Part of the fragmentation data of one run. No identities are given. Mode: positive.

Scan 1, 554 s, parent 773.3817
124.0890 55
147.0811 56
184.0726 333
185.0858 49
225.1349 47
227.1602 59
327.1929 46
328.2457 46
331.0901 52
335.2255 53
380.7801 57
457.2787 54
475.2790 48
487.1694 80
488.1797 48
527.2474 56
535.3174 47
592.4877 70
594.5095 55
699.3071 61
713.4521 63
717.3453 47
718.3201 50
770.5198 50
770.5857 94
771.4576 90
771.5532 63
773.3827 999

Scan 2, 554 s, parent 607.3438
133.0817 57
177.1216 97
199.0193 45
210.0764 50
265.1515 57
271.0284 72
279.2297 68
324.1847 49
334.2810 44
359.2378 52
395.3643 54
421.1329 47
434.2150 61
477.2076 90
489.2840 47
495.2095 59
496.2094 47
497.2159 94
549.2689 59
551.2755 226
551.3659 57
552.2788 117
553.2547 51
570.0324 50
605.2761 46
605.3281 331
605.4067 106
607.3435 999

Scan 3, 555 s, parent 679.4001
108.8606 23
124.0841 20
127.0772 22
127.1054 22
171.1038 25
199.1340 63
209.1484 22
230.0405 22
233.1747 25
299.0403 23
309.2762 34
337.1029 123
338.1025 32
359.2318 20
365.1327 231
366.1369 63
409.5036 19
425.3135 27
447.2983 20
489.3438 23
505.3277 19
549.2585 47
554.4576 20
581.4317 19
623.3292 25
677.4016 49
677.4634 33
679.3992 999

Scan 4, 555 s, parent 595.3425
81.0614 38
93.0727 51
103.0736 40
117.0728 67
133.0800 40
139.1085 39
148.0873 43
159.1173 51
168.0406 39
179.1432 40
199.1301 110
239.1447 39
283.1298 48
365.1277 42
370.3355 40
437.2165 47
463.1951 71
467.2003 40
481.1996 129
493.2860 41
537.2589 70
538.2692 44
539.2817 77
540.2879 56
592.4370 43
593.3307 392
593.4291 43
595.3420 999

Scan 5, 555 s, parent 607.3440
85.0630 80
125.0242 74
133.0934 118
143.0615 75
153.0160 127
197.0084 82
199.1513 82
266.1680 78
270.0317 75
283.2602 103
289.0476 137
289.1806 77
305.1544 100
309.2828 119
351.2017 116
385.2209 83
405.1982 108
455.3010 76
495.2291 119
506.4084 74
549.2763 153
551.2786 389
553.2611 114
554.2744 81
605.3348 301
605.4030 109
605.4462 85
607.3400 999

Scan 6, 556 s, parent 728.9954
117.0902 23
146.9822 20
175.1342 30
184.0723 999
185.0744 15
186.1231 19
215.1449 16
331.2282 10
389.2505 17
447.3007 12
505.3304 26
545.4554 12
669.4415 38
670.4520 19
726.0225 10
726.4792 19
727.4620 16
729.0014 88

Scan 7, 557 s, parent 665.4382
93.0686 260
128.1201 330
137.0606 283
137.1312 412
179.1182 356
180.9871 298
184.0716 362
197.0078 999
199.1346 418
207.0023 272
223.0972 336
247.0624 277
278.9904 529
279.0652 345
289.2155 347
325.1880 362
335.0504 251
345.1743 298
357.2684 336
358.2613 435
365.1294 917
373.2704 266
401.2911 301
437.2373 359
503.3209 333
610.3002 286
662.4259 310
663.4626 724

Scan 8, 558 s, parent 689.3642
155.1117 50
169.0117 88
175.1286 50
178.1194 55
184.0726 189
215.0247 66
229.1390 53
271.0839 64
291.2180 57
321.1350 61
369.2663 59
371.2476 67
389.2463 92
392.2592 54
395.1976 126
423.2077 153
438.7928 53
479.2623 417
480.2603 150
497.2709 479
498.2631 153
537.2714 51
633.3041 108
634.2985 65
686.4869 61
687.4186 400
687.4841 358
689.3594 999

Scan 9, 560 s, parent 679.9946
117.0934 507
133.0740 234
175.1290 292
177.1479 229
203.1249 236
233.1749 229
261.1711 298
271.0877 336
319.2044 250
327.1350 286
331.2016 246
337.1039 534
349.2551 259
353.2276 234
365.1340 999
401.2204 294
435.2849 254
443.2061 234
470.3306 250
473.2710 244
509.4019 288
509.4673 282
595.3463 265
621.4330 257
662.5994 423
677.3793 336
677.9227 236
678.3878 302

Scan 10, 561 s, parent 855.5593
117.0901 100
137.1305 99
169.0826 91
184.0743 322
185.0750 107
189.1147 94
221.1359 92
245.1091 94
251.1283 97
255.1734 132
277.2211 138
283.2648 743
285.1794 96
315.1749 107
505.3521 98
523.3253 101
575.5128 98
577.5358 92
754.5466 185
755.5533 96
788.5163 89
797.5604 90
815.5432 115
851.5096 94
852.7070 102
853.5731 169
853.6915 129
855.5595 999

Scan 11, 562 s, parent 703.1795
117.0910 87
141.1604 27
157.1211 24
163.0747 43
175.1324 57
184.0726 999
185.0795 50
189.1161 23
279.2583 27
337.2727 45
339.2883 76
409.2577 24
447.2968 72
481.2074 36
505.3233 29
540.4664 160
541.4650 111
542.4462 37
555.2726 24
558.4252 24
610.3910 26
679.4470 31
687.4880 47
699.4587 25
699.5009 23
700.4869 23
701.3571 73
701.4742 57

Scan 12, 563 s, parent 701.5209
117.0911 485
183.2121 230
184.0760 999
215.1661 163
217.1798 130
233.1717 295
273.1924 156
337.2743 198
339.2903 234
367.2675 145
369.0845 195
389.2231 149
397.2214 111
407.1342 162
425.1402 116
447.3004 142
505.3276 117
522.4620 123
540.4568 620
541.4675 227
561.5175 122
562.3489 129
687.4742 224
698.5389 134
699.3953 130
699.4420 300
699.5137 189
699.5449 183

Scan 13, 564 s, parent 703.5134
117.0907 53
133.0871 50
175.1285 32
184.0728 999
207.0942 25
233.1735 78
261.0819 30
291.2189 46
337.2698 56
338.2679 46
339.2910 54
364.2612 68
365.1316 34
369.0717 29
389.2733 40
407.1275 27
426.1358 26
447.2833 46
540.4626 141
541.4640 44
542.4433 29
561.3543 28
563.3768 40
585.5310 25
685.5165 30
687.4783 120
701.3511 46
701.5093 99

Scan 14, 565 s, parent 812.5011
124.9865 77
127.1523 87
137.0931 85
146.9815 307
165.1246 89
169.1216 75
184.0722 999
221.1549 92
223.0964 84
233.1784 75
249.1847 104
278.1802 79
407.0570 125
432.1653 86
571.4766 108
613.3973 118
654.5245 111
695.4626 205
696.4709 110
752.6040 77
754.5350 571
755.5110 111
808.6815 93
809.4844 77
809.5794 179
810.4689 90
810.5431 106
810.6379 94

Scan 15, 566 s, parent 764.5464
88.1045 40
115.0766 40
133.0868 149
137.0570 48
146.9821 75
184.0726 999
184.1209 48
185.0784 159
186.0821 71
199.1501 40
215.1502 44
241.0461 46
283.2626 60
338.0984 95
365.1424 54
387.2126 41
389.2503 40
467.3607 46
566.4720 87
571.4572 63
584.4832 191
585.4877 69
602.5048 51
745.5321 43
746.5244 40
747.5421 52
754.5187 41
761.5623 94

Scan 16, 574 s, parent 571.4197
109.1062 54
116.9924 51
133.0879 66
134.0909 53
146.0994 42
149.1347 42
161.1305 50
173.1334 52
186.1097 40
217.1053 41
218.1935 50
271.0187 39
271.1197 52
275.1579 59
285.2797 43
287.1442 37
309.2757 44
337.1085 53
339.1053 42
365.1284 56
502.3339 43
533.4399 37
538.2863 49
557.4105 61
568.4393 75
568.4803 46
569.4413 111
571.4177 999

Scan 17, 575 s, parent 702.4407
117.0918 27
175.1358 25
177.0167 61
184.0724 156
223.0230 197
224.0308 24
233.1731 23
239.0178 31
249.0023 198
250.0109 43
251.0161 52
257.0264 22
267.0118 166
276.9943 79
295.0064 999
296.0097 92
311.0089 28
313.0176 726
314.0254 93
315.0221 31
323.0782 22
369.0787 260
370.0818 56
423.1257 22
425.1479 57
426.1496 35
481.1964 28
679.4719 22

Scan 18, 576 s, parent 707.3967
109.1047 19
184.0726 739
185.0769 43
195.1248 20
295.0062 34
296.0150 31
314.0209 51
315.0311 23
333.0387 44
343.0918 23
365.1313 20
366.1361 18
463.1721 29
496.3311 35
505.2643 19
505.3405 23
521.1932 37
533.2702 25
539.2856 43
577.2565 66
595.2739 59
605.3268 19
651.3337 150
652.3483 38
704.5118 25
705.3743 74
705.4961 38
707.3968 999

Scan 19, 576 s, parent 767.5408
146.9838 228
184.0698 156
207.1383 118
210.1651 88
233.1770 94
283.2661 152
329.2427 107
330.2404 92
338.1139 163
421.3648 103
564.3958 150
692.4601 115
695.4568 248
718.5475 122
721.4666 182
751.5682 98
754.5423 999
755.5383 553
763.6030 97
764.0178 95
764.3976 93
764.5659 219
764.6638 129
765.4044 434
765.4951 160
765.6683 130
766.0013 162
767.5356 546

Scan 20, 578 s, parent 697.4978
117.0928 104
133.0987 41
165.0899 33
171.1035 45
173.1134 54
185.0841 37
227.1241 53
233.1707 47
287.1932 32
307.2633 55
311.0008 47
320.6813 33
337.2701 81
349.2565 34
369.7501 33
397.2215 48
438.2878 52
483.3553 44
491.3710 53
508.3669 43
509.3943 65
511.3870 60
679.4628 61
680.4803 70
694.3891 70
694.4503 67
694.5171 36
695.3975 999

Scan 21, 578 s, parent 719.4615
184.0728 566
221.1488 202
227.1270 195
237.0008 295
239.0188 268
264.9928 480
310.9984 375
311.0732 234
321.0575 198
329.0098 368
333.0359 516
339.1412 206
368.1361 202
395.1351 509
413.1416 195
423.2072 272
441.1407 330
445.1560 402
469.1968 281
525.2631 294
526.2977 226
575.3036 218
667.3249 432
716.4369 199
717.4579 204
717.4915 261
717.5494 366
719.4709 999

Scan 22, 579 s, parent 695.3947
115.0775 30
157.0939 29
175.1276 33
177.0988 32
188.1021 33
223.1585 29
227.1275 35
263.2241 32
324.1829 31
346.1352 30
415.2211 30
419.2127 32
505.3265 30
506.3384 31
519.2500 30
521.2709 62
563.3844 40
593.3265 203
594.3305 37
621.3320 136
636.5218 32
639.3491 43
674.5256 36
692.4579 34
693.3862 127
693.4589 93
693.5206 46
695.3947 999

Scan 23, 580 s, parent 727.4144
143.1121 39
146.9820 182
157.1213 36
184.0727 375
295.0048 41
334.0419 40
363.2877 35
413.2608 45
433.2615 37
441.1619 37
461.2306 33
523.4630 90
524.4715 65
544.5156 39
545.4545 92
546.4603 51
597.2967 35
669.4437 104
671.3535 130
672.3590 94
723.3916 71
723.4933 35
724.3936 154
724.4713 93
724.9659 50
725.4050 98
725.5380 98
727.4152 999

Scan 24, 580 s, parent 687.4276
205.0136 60
211.0183 86
223.0241 353
225.0453 122
227.1264 135
249.0005 201
251.0175 175
255.0093 61
261.1076 71
267.0119 299
269.0237 61
276.9921 53
279.0111 184
295.0063 386
296.0136 126
297.0226 999
298.0301 72
313.0146 226
315.0335 801
316.0401 149
369.0801 83
371.0990 141
379.1331 79
427.1593 70
654.4639 54
685.4551 91
685.5064 103
687.4343 328

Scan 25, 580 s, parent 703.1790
117.0911 179
175.1312 215
184.0739 604
233.1733 213
295.0078 664
297.0217 412
313.0186 999
315.0326 946
323.0758 122
351.0700 132
369.0800 765
370.0785 188
371.0958 710
379.1454 115
425.1412 925
426.1478 202
427.1554 615
428.1639 149
481.2045 418
482.2114 160
483.2179 383
509.2705 240
537.2704 236
557.2938 149
611.3394 151
613.3546 218
614.3641 130
701.4594 212

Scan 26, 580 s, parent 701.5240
175.1351 125
233.1714 170
291.2143 101
295.0091 386
297.0229 405
313.0189 999
314.0229 197
315.0332 763
351.0724 111
353.0898 157
369.0827 632
370.0818 140
371.0928 611
379.1336 165
425.1414 795
427.1590 667
447.2956 90
453.2052 107
481.2023 458
482.2025 92
483.2225 343
505.3321 90
509.2713 218
537.2707 185
557.2933 135
611.3420 192
613.3531 263
701.5138 138

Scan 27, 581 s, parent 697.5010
115.0762 32
117.0969 29
157.1193 40
175.1333 56
227.1276 56
244.1689 30
261.1680 30
309.1993 35
315.2927 31
337.2715 32
358.2579 30
379.2992 37
399.2352 67
409.2473 29
421.3594 29
425.1478 34
430.2968 34
491.3689 48
492.3548 34
507.3648 56
563.3809 32
595.3406 36
621.3116 41
661.4945 32
679.4700 31
695.3969 999
695.4860 70
695.5781 39

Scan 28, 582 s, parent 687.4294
207.0279 43
211.0242 36
223.0231 168
225.0401 269
227.1255 83
241.0302 41
249.0017 93
251.0160 109
255.0167 44
265.2591 35
267.0114 78
269.0275 178
283.0070 66
295.0074 110
297.0243 999
298.0276 145
301.0211 52
313.0149 71
314.0309 35
315.0333 733
371.0968 131
387.2422 51
427.1603 45
482.3928 42
685.4158 34
685.4753 45
685.5288 64
687.4270 58

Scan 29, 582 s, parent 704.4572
117.0901 47
184.0725 371
223.0239 72
225.0389 146
249.0010 121
251.0173 57
267.0119 95
269.0279 51
295.0064 220
296.0108 41
297.0232 999
298.0267 125
313.0184 197
315.0326 877
316.0369 91
323.0723 51
333.0457 63
369.0800 55
371.0956 195
427.1551 82
447.2883 33
483.2252 42
505.3291 35
563.3776 35
577.2559 34
633.3300 30
651.3312 112
701.4509 38

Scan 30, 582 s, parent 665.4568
99.1214 96
139.1114 93
143.0940 113
211.1010 91
233.0798 84
245.0744 103
249.1093 104
256.2376 92
283.2573 83
298.2751 89
309.2734 87
355.2957 85
365.1373 251
409.2218 120
410.2164 94
477.3484 117
520.4014 83
597.4282 99
599.4283 601
600.4230 157
607.3518 91
622.4099 140
631.4586 87
651.4866 92
662.5371 139
663.4098 543
663.4808 518
665.4587 999

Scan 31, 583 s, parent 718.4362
184.0737 123
237.0049 171
239.0154 84
239.0898 330
255.0136 109
264.9968 106
267.0849 175
283.0082 94
292.9918 77
293.0731 101
295.1494 162
296.1499 103
311.0031 81
311.0717 196
321.0666 108
323.1481 483
324.1534 96
325.1958 90
329.0170 93
349.1263 127
367.0610 76
367.1369 278
423.2018 999
424.2009 115
497.2752 296
498.2737 76
525.2676 117
667.3295 67

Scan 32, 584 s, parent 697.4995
87.0474 86
117.0908 322
126.0851 80
137.1009 130
139.1083 125
175.1344 307
214.0754 79
233.1732 106
239.1433 74
251.2010 75
273.2098 80
282.2194 75
297.1708 79
309.2222 88
325.1992 272
326.1982 76
349.2628 146
407.3124 104
425.3220 76
475.3666 73
483.3565 74
505.3497 81
558.4163 97
661.5338 77
674.5180 119
679.4606 75
695.3954 999
695.4976 101

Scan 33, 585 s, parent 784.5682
115.0768 93
117.0912 218
157.1204 95
175.1316 301
176.1340 80
184.0720 999
186.1235 151
215.1454 82
233.1764 236
244.1642 167
273.1879 196
291.2163 153
349.2573 127
389.2475 147
393.2957 257
394.3029 88
413.2627 118
447.2952 187
505.3308 103
621.4193 131
721.4758 165
722.4783 115
780.5472 318
781.4508 86
781.5530 507
782.0836 72
782.5632 372
784.5793 604

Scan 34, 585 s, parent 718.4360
184.0718 153
237.0044 281
239.0173 254
239.0869 211
263.0205 156
264.9964 158
267.0840 264
283.0076 307
293.0680 244
295.1489 193
309.0211 154
311.0009 235
311.0755 559
323.1508 699
325.1940 160
329.0148 225
339.0670 182
349.1256 153
367.0667 227
367.1411 263
385.0782 142
393.2959 230
395.1293 182
397.2210 139
423.2003 999
424.2042 233
481.5790 167
498.2729 175

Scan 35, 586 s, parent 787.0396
117.0900 206
157.1039 101
157.1207 153
175.1332 256
177.1151 140
184.0727 999
185.0759 125
186.1269 161
215.1609 84
233.1737 177
273.1836 197
291.2129 95
331.2234 98
389.2507 339
390.2525 81
445.2719 84
447.2925 316
448.2900 95
505.3289 163
563.3726 154
564.3745 114
621.4125 133
679.4634 163
680.4594 83
737.4960 155
784.0596 161
784.5780 633
787.0435 615

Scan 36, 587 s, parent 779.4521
99.0791 60
115.0751 97
117.0897 281
146.9818 195
157.1199 88
175.1315 321
184.0742 244
233.1723 226
234.1751 72
291.2136 124
309.2267 74
313.1968 75
349.2576 50
371.2331 50
389.2448 156
465.3697 50
505.3369 51
563.3707 54
575.5012 128
597.4848 349
598.4860 110
599.4976 79
721.4771 365
722.4751 105
723.4941 62
737.5091 55
777.5447 53
779.4510 999

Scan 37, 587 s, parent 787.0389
117.0921 99
157.1211 169
175.1315 191
184.0724 776
186.1229 356
215.1434 157
233.1753 165
244.1633 296
273.1814 84
291.2177 129
331.2090 140
389.2505 226
447.2954 215
505.3327 186
506.3387 103
563.3733 247
564.3824 82
621.4180 256
622.4132 137
679.4561 153
737.4924 98
738.5124 92
783.5679 95
784.0522 220
784.5748 614
785.0585 136
785.5163 83
787.0413 999

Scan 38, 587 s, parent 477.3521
93.0677 64
109.1044 51
123.1229 95
125.0956 56
135.1193 132
137.1331 72
139.1124 67
145.1103 61
149.1283 75
150.1325 50
169.0449 48
189.1613 130
190.0952 58
191.1737 62
199.1451 50
205.1915 60
216.1464 52
236.0577 61
238.0624 69
241.1993 52
259.2441 52
291.1097 86
329.2925 46
347.1795 155
349.1847 50
363.2725 62
475.3361 58
477.3553 999

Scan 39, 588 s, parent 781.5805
99.0817 148
115.0749 193
117.0907 761
157.1214 415
175.1330 886
184.0743 401
186.1230 633
206.1395 159
215.1439 325
233.1736 999
244.1625 307
273.1849 181
291.2156 549
309.2354 144
349.2576 221
367.2638 165
389.2495 280
407.3002 184
447.2911 375
465.3427 153
505.3364 372
523.3779 130
563.3706 250
621.4167 270
679.4603 273
721.4804 207
737.4999 208
779.4523 939

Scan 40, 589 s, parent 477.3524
81.0771 62
91.0527 44
95.0868 48
99.0838 44
107.0908 43
119.0844 54
123.1179 65
127.1049 73
147.0934 43
147.1181 144
149.1553 73
159.0215 67
177.1594 53
193.0775 99
219.9060 46
235.0499 617
240.1841 71
283.2440 71
287.2438 80
291.1118 719
292.1268 119
300.2792 45
330.1548 62
347.1755 999
348.1807 225
403.2368 103
459.3061 75
477.3518 640

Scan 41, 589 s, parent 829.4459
115.0845 60
171.1158 92
171.1356 71
175.1302 68
184.0741 167
186.1223 80
211.1458 73
250.2495 66
254.1975 66
315.0902 78
316.0874 66
337.0997 60
361.0037 62
407.2043 179
446.1321 63
451.2758 60
483.3726 67
484.3807 83
513.3526 81
543.2209 76
547.3545 69
637.3450 66
700.3011 67
738.4175 61
826.6197 123
827.5027 132
827.5869 180
829.4488 999

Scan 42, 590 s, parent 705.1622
115.0736 114
117.0888 244
157.1220 296
175.1322 364
184.0733 999
186.1213 166
215.1425 158
233.1739 347
244.1651 163
273.1870 138
291.2188 167
315.0316 229
331.2232 155
349.2538 150
365.1340 153
371.0936 242
380.2446 120
427.1552 301
428.1610 121
447.2950 293
467.3021 130
505.3313 309
563.3768 231
613.3470 114
621.4163 276
622.4146 115
679.4705 116
703.5082 148

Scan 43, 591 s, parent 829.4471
97.0614 70
109.0632 77
153.0968 85
184.0745 99
235.1882 73
252.8757 83
282.2132 79
283.1647 69
315.0988 81
337.3026 75
365.1397 99
367.1527 81
407.1944 97
483.3701 191
484.3896 109
498.2829 70
515.3279 76
621.4024 72
661.4283 71
755.3664 83
784.5166 83
825.5938 121
826.5360 91
826.6215 81
827.5008 160
827.5645 123
827.6189 200
829.4510 999

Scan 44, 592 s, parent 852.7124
137.0818 57
175.1295 72
184.0748 64
195.1386 66
275.2019 80
283.2612 999
284.2663 285
289.2643 56
297.2390 52
311.2852 138
349.2697 55
369.2224 67
430.1034 55
513.3118 66
517.2664 54
565.4225 71
597.4828 72
598.4744 67
677.4606 56
780.5449 87
781.5841 78
782.5657 65
807.5351 65
809.5468 61
849.4694 56
849.6381 78
849.6971 87
852.7181 273

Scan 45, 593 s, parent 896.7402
132.0748 93
133.0911 202
173.1216 87
175.1314 112
179.1377 97
215.1381 124
218.1240 88
221.0826 89
227.1371 93
283.2598 999
284.2642 366
285.2083 149
291.2190 125
307.2543 100
309.2393 156
353.2414 111
429.2086 92
447.2511 90
466.1738 108
483.3670 120
515.3788 88
547.4359 91
840.5436 97
868.4830 92
892.7030 124
893.6216 168
894.6749 109
896.7413 719

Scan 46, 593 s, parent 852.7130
104.1104 65
121.1023 62
149.1321 94
177.1091 70
183.2068 63
184.0742 125
189.1099 67
191.0796 63
283.2621 999
284.2646 147
285.2639 61
297.2120 63
305.9748 64
371.3274 61
421.2495 77
507.3708 112
523.1415 78
576.5080 74
654.5150 62
722.4814 106
807.9988 66
848.6870 94
849.4609 114
849.6895 76
850.4689 96
850.5056 103
850.6890 96
852.7042 444

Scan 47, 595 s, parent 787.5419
117.0924 80
175.1315 176
184.0730 999
186.1210 197
193.1509 53
215.1427 59
233.1736 76
244.1723 69
273.1906 79
332.2086 58
389.2545 115
447.2954 149
448.2876 51
483.3846 66
505.3328 103
563.3745 75
619.4079 52
621.4246 126
679.4513 74
737.5003 83
783.4679 58
784.0538 134
784.5809 580
785.0643 63
785.5337 500
785.5734 438
786.0362 318
787.5483 449

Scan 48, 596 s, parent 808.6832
146.9813 173
164.9921 71
173.1005 50
184.0743 328
199.1264 59
227.1328 53
233.1707 79
242.2063 53
255.1707 55
266.2094 57
283.2630 999
284.2613 260
327.2885 51
341.1955 59
367.1994 50
367.2417 50
381.2585 50
421.0893 58
526.3320 56
623.4993 194
625.5251 63
747.5007 185
748.4957 173
771.5736 50
805.5078 59
805.6134 51
806.5720 223
808.6835 298

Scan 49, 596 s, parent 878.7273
117.1243 71
133.0835 130
161.0985 79
177.1103 62
224.1647 76
233.1742 89
239.1595 69
252.8757 63
270.0145 80
283.9946 88
285.1861 62
305.9773 153
309.2779 999
310.2837 298
311.2827 114
335.2592 70
369.0062 77
369.1979 73
479.3363 77
483.3710 74
631.4421 64
633.4263 81
701.4381 70
811.1544 70
875.5768 102
876.5668 121
876.6225 68
878.7274 405

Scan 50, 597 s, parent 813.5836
117.0901 571
175.1357 485
184.0702 364
186.1192 943
191.1383 310
215.1432 429
233.1753 853
270.7068 351
283.2646 319
291.2169 360
353.0125 762
368.2736 304
378.2733 385
409.0755 999
465.1417 465
465.3405 332
498.3788 319
539.2078 674
595.2712 952
601.4905 323
621.4235 435
754.5276 394
758.5660 334
809.5875 683
810.6024 319
810.7075 562
811.5852 768
811.6640 323

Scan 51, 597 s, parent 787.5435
117.0901 157
158.1278 49
175.1359 45
184.0707 999
185.0762 110
186.1207 82
215.1671 59
233.1694 106
244.1660 53
302.2040 48
310.2705 54
331.1998 71
337.0918 46
389.2439 61
445.2768 74
563.3890 89
606.5499 67
622.4073 66
624.5613 83
629.4175 48
679.4612 57
737.5114 72
784.0598 81
784.5818 522
785.5307 305
785.5836 259
786.0329 291
787.5483 182

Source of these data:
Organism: Homo sapiens
Acquired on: maXis
Study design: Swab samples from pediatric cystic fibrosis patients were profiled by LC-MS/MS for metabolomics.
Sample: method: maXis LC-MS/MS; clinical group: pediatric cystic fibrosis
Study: Pediatric CF samples
